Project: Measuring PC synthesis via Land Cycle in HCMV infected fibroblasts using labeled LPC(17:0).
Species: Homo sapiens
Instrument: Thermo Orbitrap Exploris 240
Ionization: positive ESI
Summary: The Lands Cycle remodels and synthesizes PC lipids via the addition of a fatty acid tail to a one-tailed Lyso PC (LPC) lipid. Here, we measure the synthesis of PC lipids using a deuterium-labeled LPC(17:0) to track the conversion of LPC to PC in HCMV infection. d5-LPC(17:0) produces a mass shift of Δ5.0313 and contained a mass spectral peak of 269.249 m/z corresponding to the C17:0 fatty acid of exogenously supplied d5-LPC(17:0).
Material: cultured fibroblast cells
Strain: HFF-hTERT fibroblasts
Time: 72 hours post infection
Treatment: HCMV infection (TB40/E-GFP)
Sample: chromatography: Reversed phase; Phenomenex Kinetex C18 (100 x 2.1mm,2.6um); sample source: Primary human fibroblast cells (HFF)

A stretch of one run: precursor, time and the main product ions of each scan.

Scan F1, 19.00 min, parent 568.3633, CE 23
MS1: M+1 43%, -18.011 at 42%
61.924	20
65.061	21
88.078	23
298.719	20
367.171	22
483.271	100
500.181	22
543.288	22

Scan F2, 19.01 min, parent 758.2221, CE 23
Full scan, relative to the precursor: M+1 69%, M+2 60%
149.045	11
167.056	14
184.073	5
221.085	10
222.997	4
225.043	9
239.095	19
281.051	27
295.104	6
299.062	100
341.018	10
355.070	39
359.028	33
415.037	46
429.089	62
475.004	5
503.107	58
758.220	12

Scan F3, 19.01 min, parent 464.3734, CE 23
60.977	100
125.107	88
177.802	92
212.838	88
284.999	94
290.006	87

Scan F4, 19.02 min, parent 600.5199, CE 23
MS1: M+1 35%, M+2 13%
133.086	100
164.830	51
280.876	54
359.128	57
362.241	55
475.480	53

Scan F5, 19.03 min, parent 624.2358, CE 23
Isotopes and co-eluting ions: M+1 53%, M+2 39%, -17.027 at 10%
68.080	95
74.936	82
117.143	75
162.134	80
182.225	84
239.095	85
295.104	96
296.127	86
406.970	100
425.065	82

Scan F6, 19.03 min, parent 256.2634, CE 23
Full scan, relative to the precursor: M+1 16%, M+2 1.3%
256.186	1
256.263	100

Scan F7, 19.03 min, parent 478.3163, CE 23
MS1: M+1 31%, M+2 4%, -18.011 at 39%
95.025	83
170.040	85
170.049	92
207.800	83
238.071	92
280.763	90
283.776	100
416.137	92

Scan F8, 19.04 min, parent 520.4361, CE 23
60.977	83
61.539	89
71.190	92
112.658	92
257.147	90
364.504	100

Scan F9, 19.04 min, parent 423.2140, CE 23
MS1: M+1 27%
71.086	1
79.040	1
89.060	2
133.086	1
166.024	1
202.066	1
352.724	1
355.366	1
415.727	1
423.214	100

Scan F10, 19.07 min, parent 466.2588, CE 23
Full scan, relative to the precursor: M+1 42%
57.049	52
107.967	68
240.050	54
262.932	55
269.011	63
294.868	62
329.159	61
381.170	100
407.380	56
456.839	60

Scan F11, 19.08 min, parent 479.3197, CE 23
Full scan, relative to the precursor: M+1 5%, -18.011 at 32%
53.998	89
55.369	87
55.562	100
64.341	80
67.280	75
106.493	85
177.295	82
179.409	86
341.389	87

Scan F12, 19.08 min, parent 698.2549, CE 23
102.128	100
201.071	15
221.085	16
223.105	14
225.043	22
239.094	36
295.104	34
369.122	34
425.362	26
481.426	23
509.457	33
537.486	48
553.294	14
